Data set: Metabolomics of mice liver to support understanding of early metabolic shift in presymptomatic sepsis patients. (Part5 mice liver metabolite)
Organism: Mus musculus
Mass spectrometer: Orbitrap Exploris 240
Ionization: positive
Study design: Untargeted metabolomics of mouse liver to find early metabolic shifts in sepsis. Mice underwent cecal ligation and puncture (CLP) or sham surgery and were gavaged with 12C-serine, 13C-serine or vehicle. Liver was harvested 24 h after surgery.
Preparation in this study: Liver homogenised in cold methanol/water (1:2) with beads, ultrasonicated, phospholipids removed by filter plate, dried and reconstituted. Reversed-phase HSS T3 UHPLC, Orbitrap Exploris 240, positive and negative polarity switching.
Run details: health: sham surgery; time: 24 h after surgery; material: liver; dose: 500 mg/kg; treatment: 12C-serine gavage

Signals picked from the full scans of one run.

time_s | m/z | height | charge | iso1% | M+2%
725 | 101.096 | 5.2e6 | - | - | -
726 | 485.812 | 4.3e6 | - | - | -
726 | 503.822 | 2.3e6 | - | - | -
731 | 256.263 | 4.1e6 | 1 | 18 | -
732 | 72.081 | 4.9e6 | - | - | -
734 | 485.811 | 3.4e6 | - | - | -
734 | 503.822 | 1.9e6 | - | - | -
738 | 101.096 | 5.1e6 | - | - | -
753 | 73.065 | 6.5e6 | - | - | -
753 | 101.096 | 5.4e6 | - | - | -
759 | 101.096 | 5.2e6 | - | - | -
761 | 485.811 | 5.4e6 | - | - | -
761 | 101.096 | 5.0e6 | - | - | -
761 | 503.822 | 3.0e6 | - | - | -
761 | 471.796 | 1.5e6 | - | - | -
774 | 485.811 | 3.2e6 | - | - | -
774 | 503.822 | 2.0e6 | - | - | -
778 | 87.080 | 2.7e7 | - | - | -
780 | 369.240 | 2.0e6 | 1 | 19 | -
780 | 353.266 | 2.0e7 | 1 | 20 | 3
780 | 331.284 | 1.2e7 | 1 | 22 | 3
780 | 313.274 | 5.7e6 | 1 | 19 | 2
780 | 101.096 | 5.2e6 | - | - | -
780 | 348.311 | 2.5e6 | 1 | 20 | -
787 | 101.096 | 5.2e6 | - | - | -
790 | 73.065 | 6.3e6 | - | - | -
790 | 485.811 | 6.1e6 | - | - | -
790 | 503.822 | 3.6e6 | - | - | -
790 | 471.796 | 1.8e6 | - | - | -
795 | 87.080 | 2.6e7 | - | - | -
796 | 101.096 | 5.3e6 | - | - | -
800 | 72.081 | 5.0e6 | - | - | -
801 | 485.811 | 4.8e6 | - | - | -
801 | 503.822 | 2.6e6 | - | - | -
809 | 101.096 | 5.2e6 | - | - | -
810 | 87.080 | 2.6e7 | - | - | -
810 | 73.065 | 6.4e6 | - | - | -
813 | 485.811 | 3.7e6 | - | - | -
813 | 503.822 | 2.4e6 | - | - | -
819 | 73.065 | 6.3e6 | - | - | -
825 | 73.065 | 6.2e6 | - | - | -
829 | 101.096 | 5.2e6 | - | - | -
832 | 73.065 | 6.1e6 | - | - | -
832 | 101.096 | 5.2e6 | - | - | -
835 | 73.065 | 6.2e6 | - | - | -
844 | 73.065 | 6.2e6 | - | - | -
844 | 101.096 | 5.1e6 | - | - | -
844 | 485.811 | 3.3e6 | - | - | -
844 | 503.822 | 1.8e6 | - | - | -
846 | 87.080 | 2.6e7 | - | - | -
846 | 73.065 | 6.1e6 | - | - | -
847 | 101.096 | 5.1e6 | - | - | -
848 | 485.811 | 5.2e6 | - | - | -
848 | 503.822 | 2.6e6 | - | - | -
852 | 485.811 | 3.1e6 | 1 | 13 | -
852 | 503.822 | 1.9e6 | - | - | -
854 | 72.081 | 4.7e6 | - | - | -
856 | 101.096 | 5.2e6 | - | - | -
859 | 87.080 | 2.6e7 | - | - | -
859 | 101.096 | 5.3e6 | - | - | -
860 | 73.065 | 6.0e6 | - | - | -
865 | 101.096 | 5.0e6 | - | - | -
865 | 485.811 | 2.1e6 | - | - | -
867 | 87.080 | 2.6e7 | - | - | -
870 | 101.096 | 5.2e6 | - | - | -
878 | 73.065 | 6.1e6 | - | - | -
878 | 312.326 | 2.7e6 | - | - | -
881 | 132.958 | 1.9e6 | 1 | 3 | -
888 | 101.096 | 5.2e6 | - | - | -
896 | 101.096 | 5.1e6 | - | - | -
